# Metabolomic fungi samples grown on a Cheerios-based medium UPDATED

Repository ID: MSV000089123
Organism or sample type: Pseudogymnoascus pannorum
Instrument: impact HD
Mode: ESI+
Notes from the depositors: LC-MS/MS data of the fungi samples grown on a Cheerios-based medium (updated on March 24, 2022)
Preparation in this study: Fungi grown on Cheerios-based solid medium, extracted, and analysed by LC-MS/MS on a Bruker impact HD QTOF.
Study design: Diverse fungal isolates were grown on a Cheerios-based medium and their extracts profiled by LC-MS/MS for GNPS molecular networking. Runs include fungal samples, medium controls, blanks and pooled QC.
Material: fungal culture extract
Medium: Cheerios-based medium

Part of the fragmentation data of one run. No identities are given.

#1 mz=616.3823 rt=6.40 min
244.1337 3; 246.1487 3; 290.1376 3
295.0960 2; 318.1322 2; 336.1437 5
337.1480 2; 345.1669 2; 369.1688 2
560.3206 11; 561.3242 4; 562.3342 11
563.3354 3; 616.3820 100

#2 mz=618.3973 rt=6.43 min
123.0411 3; 267.1021 3; 295.0970 6
369.1696 6; 393.9687 3; 475.9948 2
477.9866 6; 540.0060 12; 558.0167 3
560.3196 4; 562.3330 7; 563.3361 2
616.3823 42; 618.3978 100

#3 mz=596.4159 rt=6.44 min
123.0417 46; 137.0578 36; 179.0375 30
181.0831 55; 209.0755 30; 223.0922 28
244.1323 100; 246.1495 37; 253.1046 29
288.1251 36; 290.1376 56; 308.1502 24
316.1187 43; 323.1444 33

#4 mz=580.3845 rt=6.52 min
202.1219 4; 228.1014 4; 274.1078 4
302.1749 18; 330.1701 12; 348.1808 11
362.2331 12; 376.2492 7; 404.2434 25
405.2471 6; 478.3163 20; 479.3206 6
524.3222 8; 580.3848 100

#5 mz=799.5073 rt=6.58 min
123.0411 3; 279.1583 10; 280.1595 2
360.2177 2; 407.2420 3; 429.2057 2
504.2783 3; 578.3482 3; 652.4243 2
663.4078 11; 664.4119 4; 743.4458 3
797.4943 3; 799.5078 100

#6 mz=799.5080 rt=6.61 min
91.0387 2; 151.0722 4; 219.1221 3
266.1490 2; 279.1564 5; 360.2141 1
407.2402 47; 408.2445 9; 488.2979 34
489.3006 9; 490.3036 1; 663.4072 13
664.4111 4; 799.5085 100

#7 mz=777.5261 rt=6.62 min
351.1705 22; 369.1816 46; 371.1977 46
397.1751 70; 415.1868 62; 425.1690 31
443.1819 100; 444.1845 25; 445.2690 36
471.2489 21; 473.2627 21; 517.2559 23
529.3264 40; 573.3150 26

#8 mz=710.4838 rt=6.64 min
284.1277 79; 286.1435 46; 302.1392 76
312.1228 28; 314.1377 21; 330.1338 100
332.1481 22; 348.1443 67; 358.1284 27
376.1391 98; 377.1428 22; 386.1960 47
394.1499 31; 404.2072 28

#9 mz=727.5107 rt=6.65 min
284.1283 43; 286.1433 23; 302.1389 44
330.1327 63; 348.1438 55; 358.1284 22
376.1388 100; 386.1960 39; 394.1489 33
404.2065 33; 450.2120 26; 506.2736 26
674.3882 48; 676.4028 88

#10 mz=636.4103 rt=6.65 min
123.0792 26; 256.1328 32; 257.1333 22
274.1430 22; 284.1284 100; 285.1308 27
286.1434 47; 302.1378 65; 312.1214 29
330.1329 71; 348.1452 39; 376.1375 43
386.1997 33; 633.4561 25

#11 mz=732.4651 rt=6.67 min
279.1564 2; 674.3882 5; 675.3925 2
676.4036 5; 677.4077 2; 730.4503 79
732.4651 100

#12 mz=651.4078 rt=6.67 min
279.1562 3; 521.2733 1; 593.3303 3
594.3337 1; 595.3456 5; 596.3486 2
649.3928 37; 651.4077 100

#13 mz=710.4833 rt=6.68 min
256.1330 37; 260.0906 36; 284.1277 100
286.1443 24; 302.1387 50; 328.1172 27
330.1341 64; 346.1302 23; 348.1457 30
358.2014 88; 374.1234 63; 376.1383 38
386.1966 72; 460.2705 50

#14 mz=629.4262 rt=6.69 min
161.0592 16; 175.0750 23; 203.0696 67
204.0720 11; 221.0802 30; 247.0590 9
249.0757 20; 249.1477 26; 263.1279 10
277.1436 100; 278.1468 18; 305.1373 37
351.2168 17; 379.2120 26

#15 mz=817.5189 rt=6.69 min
123.0398 3; 137.0567 3; 181.0824 2
183.0644 2; 195.0986 2; 209.0797 2
223.0963 2; 237.1071 2; 253.1019 2
407.2412 2; 761.4562 2; 814.5278 6
815.5271 4; 817.5179 100

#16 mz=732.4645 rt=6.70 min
123.0404 3; 193.0816 1; 195.0992 1
197.0776 1; 237.1124 1; 255.1210 2
279.1559 2; 387.1966 1; 602.3229 2
674.3860 2; 676.4037 5; 677.4095 2
730.4501 23; 732.4664 100

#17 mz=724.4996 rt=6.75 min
270.1480 29; 296.1271 31; 298.1439 98
300.1591 37; 316.1556 68; 326.1377 26
342.1343 30; 344.1497 100; 345.1509 27
360.1441 29; 362.1596 51; 390.1549 68
400.2111 32; 418.2229 28

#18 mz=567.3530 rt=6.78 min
173.0586 16; 187.0753 54; 191.0705 13
215.0702 100; 216.0732 14; 233.0807 41
243.0645 25; 261.0758 28; 261.1483 29
275.1283 14; 289.1432 98; 290.1478 17
317.1389 50; 363.2194 14

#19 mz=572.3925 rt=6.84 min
123.0414 38; 137.0579 25; 181.0837 40
195.0999 35; 197.0762 34; 209.0804 32
237.1106 33; 248.1303 21; 255.1187 29
266.1390 32; 267.1181 25; 325.1610 21
329.1547 36; 572.3953 100

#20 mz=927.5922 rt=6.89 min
123.0414 2; 151.0736 4; 219.1220 7
266.1470 3; 279.1574 8; 347.2073 5
360.2120 2; 407.2405 11; 408.2437 2
488.3012 2; 616.3835 10; 617.3877 3
663.4067 4; 927.5930 100

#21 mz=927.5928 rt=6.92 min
151.0729 2; 219.1221 4; 266.1490 4
279.1566 4; 347.2062 2; 360.2155 2
407.2408 21; 408.2443 5; 616.3822 17
617.3862 5; 663.4109 4; 664.4083 1
925.6207 1; 927.5927 100

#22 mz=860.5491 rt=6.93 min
804.4845 2; 805.4879 1; 858.5344 8
860.5496 100

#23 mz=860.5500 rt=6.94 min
804.4864 3; 805.4901 1; 858.5339 8
860.5497 100

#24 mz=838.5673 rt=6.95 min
338.1391 20; 356.1491 33; 374.1591 21
384.1442 49; 402.1542 100; 403.1582 20
420.1652 32; 430.1496 20; 440.2067 16
448.1610 44; 458.2173 45; 459.2209 13
504.2235 23; 514.2786 30

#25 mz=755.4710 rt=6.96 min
184.0726 28; 237.1085 2; 255.0670 2
257.0797 2; 301.0685 2; 319.0794 2
329.1385 1; 331.1550 1; 357.1320 2
431.2111 2; 699.4088 4; 700.4082 2
753.4587 2; 755.4706 100

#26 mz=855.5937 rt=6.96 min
356.1488 29; 384.1446 47; 402.1551 100
403.1573 22; 420.1653 38; 430.1482 29
448.1609 73; 458.2183 44; 504.2231 50
514.2816 44; 578.2936 21; 634.3599 34
802.4714 26; 804.4865 73

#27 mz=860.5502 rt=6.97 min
802.4731 1; 804.4871 3; 805.4908 1
858.5353 33; 860.5502 100

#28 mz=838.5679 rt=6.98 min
338.1390 44; 356.1505 36; 374.1597 23
384.1447 51; 402.1553 100; 403.1589 21
412.2124 21; 420.1662 26; 440.2076 24
448.1616 36; 458.2191 55; 486.2859 22
504.2246 19; 514.2800 38

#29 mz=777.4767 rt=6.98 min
137.0565 1; 321.0981 1; 339.1059 2
367.1009 2; 377.1561 1; 423.1627 1
433.2223 2; 721.4150 6; 722.4168 2
723.4290 7; 724.4332 2; 774.5121 2
775.5189 1; 777.4768 100

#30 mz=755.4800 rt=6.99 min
184.0728 72; 275.0919 10; 293.1036 8
303.0862 16; 319.0800 8; 321.0959 28
339.1085 14; 359.1500 11; 367.1032 19
375.1449 9; 377.1602 23; 423.1666 8
433.2229 20; 755.4710 100

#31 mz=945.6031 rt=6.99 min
123.0412 1; 137.0552 2; 181.0800 1
195.1003 2; 209.0813 1; 223.0972 1
237.1099 1; 377.1940 1; 860.5496 1
889.5450 1; 941.6100 4; 942.6116 5
943.6179 2; 945.6022 100

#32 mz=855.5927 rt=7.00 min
137.0558 40; 181.0827 35; 195.0966 44
338.1386 37; 402.1541 54; 412.2126 38
458.2200 42; 486.2877 71; 514.2814 61
531.2590 38; 802.4779 100; 804.4871 66
852.5475 52; 853.5458 38

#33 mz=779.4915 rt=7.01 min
184.0719 2; 721.4140 2; 722.4216 1
723.4283 4; 724.4334 2; 777.4771 39
779.4921 100

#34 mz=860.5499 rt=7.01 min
123.0414 1; 415.1761 4; 471.2373 3
527.3031 3; 528.2991 1; 563.2258 1
581.2371 1; 730.4161 1; 731.4167 1
802.4705 1; 804.4891 2; 805.4911 1
858.5356 16; 860.5495 100

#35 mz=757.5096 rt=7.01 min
184.0728 100; 257.0804 21; 275.0900 16
303.0864 27; 319.0806 12; 321.0970 50
331.1531 18; 339.1081 17; 357.1354 13
359.1497 19; 367.1036 25; 377.1602 34
433.2236 42; 755.4715 94

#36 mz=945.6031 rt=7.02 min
195.0993 2; 209.0803 2; 237.1102 2
253.1052 3; 255.1207 3; 267.1199 2
455.2289 2; 513.2673 2; 533.2437 2
728.4595 2; 941.6065 4; 942.6152 8
943.6021 3; 945.6032 100

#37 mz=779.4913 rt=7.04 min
184.0730 2; 721.4144 4; 722.4153 1
723.4277 4; 724.4295 1; 777.4764 54
779.4916 100

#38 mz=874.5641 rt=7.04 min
122.0966 2; 816.4886 2; 818.5057 2
872.5496 69; 874.5644 100

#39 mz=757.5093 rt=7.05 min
184.0729 60; 229.0857 15; 257.0806 58
275.0916 9; 303.1603 14; 331.1545 33
349.1658 11; 359.1494 18; 377.1596 11
405.2271 39; 433.2227 27; 479.3018 15
507.2964 15; 755.4712 100

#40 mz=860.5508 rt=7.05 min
123.0412 9; 137.0566 5; 181.0837 5
195.0975 6; 197.0771 5; 209.0751 5
255.1197 6; 279.1557 5; 407.2399 5
804.4887 4; 857.5841 6; 858.5352 22
858.5906 11; 860.5505 100

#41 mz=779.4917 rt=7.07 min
123.0422 1; 184.0730 4; 193.0841 1
252.1596 1; 322.1660 1; 649.3542 1
723.4293 4; 724.4291 1; 777.4763 8
779.4921 100

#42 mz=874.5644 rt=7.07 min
816.4874 3; 818.5038 3; 872.5500 74
874.5639 100

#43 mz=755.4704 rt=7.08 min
184.0729 12; 229.0870 2; 257.0801 5
303.1590 2; 331.1549 3; 349.1667 1
359.1498 2; 405.2290 3; 433.2227 2
479.3028 1; 699.4063 4; 700.4117 2
753.4538 1; 755.4706 100

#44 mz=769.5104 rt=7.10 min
269.0807 20; 287.0914 32; 305.1015 19
315.0867 53; 333.0974 100; 343.1539 18
351.1078 58; 361.0921 22; 371.1497 27
379.1027 57; 389.1599 70; 435.1659 29
445.2228 55; 463.2339 19

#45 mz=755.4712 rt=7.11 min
123.0418 1; 181.0826 1; 184.0733 11
209.0810 1; 237.1090 1; 303.1598 1
321.0980 1; 329.1549 1; 331.1581 1
439.2236 1; 699.4078 4; 700.4073 2
753.4542 3; 755.4716 100

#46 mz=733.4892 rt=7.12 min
123.0411 14; 211.0742 24; 307.1334 34
335.1287 46; 353.1388 57; 363.1229 26
371.1522 14; 381.1344 100; 381.2062 14
382.1381 27; 399.1430 17; 409.2024 45
455.2056 20; 733.4940 15

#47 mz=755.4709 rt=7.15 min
123.0405 11; 137.0563 7; 184.0728 100
195.0990 8; 197.0794 6; 209.0770 9
237.1093 5; 251.1253 6; 295.1513 5
369.1898 6; 381.1941 7; 399.1963 5
753.4128 5; 755.4725 53

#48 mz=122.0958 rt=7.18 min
77.0390 7; 79.0531 18; 80.0544 5
81.0714 3; 92.0477 2; 95.0471 3
105.0435 12; 106.0647 27; 107.0473 2
107.0727 24; 108.0719 2; 120.0794 17
122.0958 100

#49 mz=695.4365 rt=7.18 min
123.0411 32; 197.0768 18; 209.0797 18
223.0964 21; 237.1100 17; 241.0848 32
269.0808 100; 270.0852 25; 315.1594 21
320.1473 25; 343.1567 54; 371.1488 18
417.2267 26; 491.2995 17

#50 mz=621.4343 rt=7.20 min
123.0407 3; 137.0566 2; 183.0613 2
209.0789 3; 329.1604 2; 393.9667 2
477.9901 3; 540.0064 11; 558.0159 4
563.3553 2; 565.3718 4; 618.5196 3
619.4196 30; 621.4334 100

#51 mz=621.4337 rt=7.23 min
122.0967 2; 123.0417 1; 181.0817 1
197.0782 1; 307.1534 1; 329.1566 1
331.9481 1; 475.9949 1; 477.9874 4
540.0051 9; 558.0181 3; 565.3698 4
619.4228 16; 621.4352 100

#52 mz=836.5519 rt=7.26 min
181.0821 4; 484.2676 5; 530.2723 4
558.3447 5; 586.3351 6; 632.3429 7
632.4142 5; 660.4076 8; 688.4055 35
689.4084 17; 734.4824 11; 735.4901 5
762.4769 6; 836.5512 100

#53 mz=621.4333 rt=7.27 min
123.0397 6; 137.0565 3; 183.0632 2
195.0994 2; 209.0800 2; 393.9715 2
455.9890 2; 475.9920 2; 477.9890 4
540.0062 10; 558.0143 4; 565.3708 4
619.4244 18; 621.4329 100

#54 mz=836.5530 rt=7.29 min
484.2689 6; 512.2651 4; 558.3460 5
586.3390 10; 587.3419 3; 632.3469 3
660.4088 6; 688.4058 22; 689.4083 11
690.4119 3; 734.4817 10; 735.4828 5
762.4819 5; 836.5531 100

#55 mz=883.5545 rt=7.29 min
123.0406 1; 195.0985 1; 197.0775 1
209.0775 1; 223.0971 1; 253.1042 1
311.1515 1; 485.2253 1; 827.4860 1
828.4943 1; 881.4318 1; 881.5398 8
881.6343 2; 883.5558 100

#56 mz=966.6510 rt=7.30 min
410.1592 36; 428.1712 30; 456.1678 88
474.1755 65; 484.2355 28; 502.1706 100
512.2277 61; 520.1818 33; 530.2385 39
568.2911 27; 576.2443 38; 586.3013 48
632.3076 34; 642.3610 33

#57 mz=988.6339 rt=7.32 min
932.5688 2; 933.5723 1; 986.6188 48
988.6331 100

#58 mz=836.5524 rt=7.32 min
195.0990 4; 468.2717 4; 484.2689 7
486.2888 7; 512.2668 7; 586.3430 10
587.3405 6; 632.3439 5; 688.4069 18
689.4087 9; 734.4869 9; 735.4880 6
762.4778 6; 836.5526 100

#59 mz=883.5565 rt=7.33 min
195.0994 2; 329.0968 1; 375.1096 2
385.1622 2; 403.1708 2; 431.1729 2
459.2353 2; 487.2305 2; 505.2460 2
561.3072 2; 827.4901 3; 881.5402 8
881.6293 6; 883.5547 100

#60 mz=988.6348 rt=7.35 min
123.0396 1; 137.0564 1; 193.0819 1
255.1210 1; 467.2282 1; 932.5790 1
933.5718 1; 986.6196 10; 988.6348 100
